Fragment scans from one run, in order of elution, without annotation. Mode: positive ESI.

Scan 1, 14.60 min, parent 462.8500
90.980/35, 142.876/10, 149.055/6, 158.962/31, 206.896/6, 223.058/8, 226.950/100, 229.982/6, 259.005/5, 284.817/9, 292.915/6, 293.049/10, 307.011/5, 317.018/8, 351.193/9, 392.834/7, 396.088/7, 415.043/6

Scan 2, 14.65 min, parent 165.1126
98.068/9, 119.976/7, 123.091/4, 124.086/33, 125.074/16, 136.098/6, 147.087/7, 147.925/4, 148.090/25, 149.084/19, 150.124/9, 165.111/100

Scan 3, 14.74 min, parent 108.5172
96.009/35, 96.954/23, 97.028/21, 98.013/100, 100.010/24

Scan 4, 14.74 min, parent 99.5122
74.939/5, 88.004/50, 96.989/5, 97.010/100, 98.006/5

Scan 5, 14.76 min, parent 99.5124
79.000/5, 87.003/6, 88.005/36, 97.010/100, 98.005/7

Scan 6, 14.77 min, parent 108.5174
76.997/11, 87.006/22, 89.941/9, 97.009/9, 98.013/100, 98.949/10, 99.939/7, 101.938/7, 104.037/9

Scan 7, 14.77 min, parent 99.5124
87.005/15, 88.005/34, 89.004/7, 96.008/5, 97.010/100

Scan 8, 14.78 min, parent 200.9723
84.908/8, 117.932/12, 118.943/9, 132.957/10, 133.976/9, 155.976/14, 156.981/9, 158.963/32, 158.983/12, 159.949/17, 161.006/11, 167.919/12, 176.973/11, 177.958/18, 177.980/11, 178.955/20, 182.966/23, 200.973/100

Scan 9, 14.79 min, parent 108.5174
78.001/6, 79.939/9, 84.004/4, 87.005/8, 88.004/13, 91.998/7, 92.947/5, 96.008/7, 97.012/8, 98.014/100, 100.016/6, 106.015/12

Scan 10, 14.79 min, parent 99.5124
78.999/5, 88.004/61, 97.009/100, 98.008/18

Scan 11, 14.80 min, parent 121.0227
77.946/43, 78.930/83, 79.018/44, 85.930/39, 89.001/51, 90.951/36, 96.941/69, 97.008/69, 97.030/78, 98.007/40, 106.013/38, 109.014/100, 111.014/36, 112.966/39, 116.972/71, 118.024/94, 118.968/62, 119.029/36

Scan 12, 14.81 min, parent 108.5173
77.002/5, 78.000/21, 78.014/14, 78.999/6, 86.006/25, 86.079/5, 87.003/44, 88.005/31, 89.954/10, 95.012/23, 96.010/29, 96.995/7, 97.119/6, 97.952/7, 98.015/100, 100.018/6, 105.007/6, 106.015/18

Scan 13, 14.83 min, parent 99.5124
77.998/6, 87.005/54, 88.004/47, 89.003/4, 96.009/42, 97.009/100, 98.007/10

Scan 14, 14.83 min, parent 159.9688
97.969/22, 113.965/23, 114.970/11, 115.960/12, 115.981/20, 116.970/23, 117.962/23, 119.954/15, 131.972/42, 132.967/6, 133.992/9, 135.964/6, 136.969/7, 141.958/40, 143.954/7, 149.984/10, 156.992/7, 159.967/100

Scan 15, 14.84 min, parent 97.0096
86.006/100, 87.005/69, 87.943/6, 88.005/9, 90.949/9, 92.032/5, 94.015/16, 95.011/10, 97.011/8

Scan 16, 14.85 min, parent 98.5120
77.998/8, 86.006/10, 87.004/100, 88.005/14, 89.002/4, 90.946/5, 95.012/6, 96.009/59, 97.010/24

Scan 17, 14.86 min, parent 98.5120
77.999/9, 86.004/6, 87.004/100, 88.007/4, 90.948/5, 95.010/4, 96.009/82, 97.009/9

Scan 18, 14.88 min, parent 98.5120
77.999/8, 86.007/7, 87.004/100, 90.947/5, 96.009/78, 97.010/5

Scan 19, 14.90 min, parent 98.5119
77.999/11, 86.006/5, 87.004/100, 90.948/5, 95.011/6, 96.009/74

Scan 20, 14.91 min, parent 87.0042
86.007/100, 86.502/11, 87.005/46

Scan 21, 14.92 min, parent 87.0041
77.999/42, 84.959/9, 87.004/100

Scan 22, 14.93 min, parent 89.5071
77.999/9, 86.006/5, 87.004/100

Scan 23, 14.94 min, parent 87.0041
77.002/9, 77.997/27, 85.008/16, 87.004/100

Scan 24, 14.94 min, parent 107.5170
79.018/20, 86.006/90, 87.004/100, 88.950/47, 90.946/27, 95.011/46, 96.010/41, 97.010/16, 97.951/36, 98.105/12, 99.014/15, 100.940/15, 103.955/16, 105.016/15, 105.984/14

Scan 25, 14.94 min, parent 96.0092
85.005/34, 86.007/54, 87.004/100, 94.012/48, 96.010/38

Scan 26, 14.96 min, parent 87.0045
74.940/1, 77.999/4, 81.937/2, 82.999/1, 84.960/12, 87.004/100

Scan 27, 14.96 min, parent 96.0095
78.001/5, 81.937/4, 86.007/43, 87.005/100, 90.948/10, 96.010/59

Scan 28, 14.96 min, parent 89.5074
77.999/8, 86.006/5, 87.005/100

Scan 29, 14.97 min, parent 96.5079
77.999/16, 86.007/13, 87.004/100, 90.948/7

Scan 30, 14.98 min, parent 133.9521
86.097/4, 88.952/7, 90.904/14, 90.947/100, 91.056/4, 92.949/7, 97.971/6, 100.944/10, 110.015/8, 113.963/68, 114.958/7, 115.082/5, 115.960/5, 122.020/7, 131.974/43

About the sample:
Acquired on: maXis
Run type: pooled QC
Data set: CalTech murine model autism study
Repository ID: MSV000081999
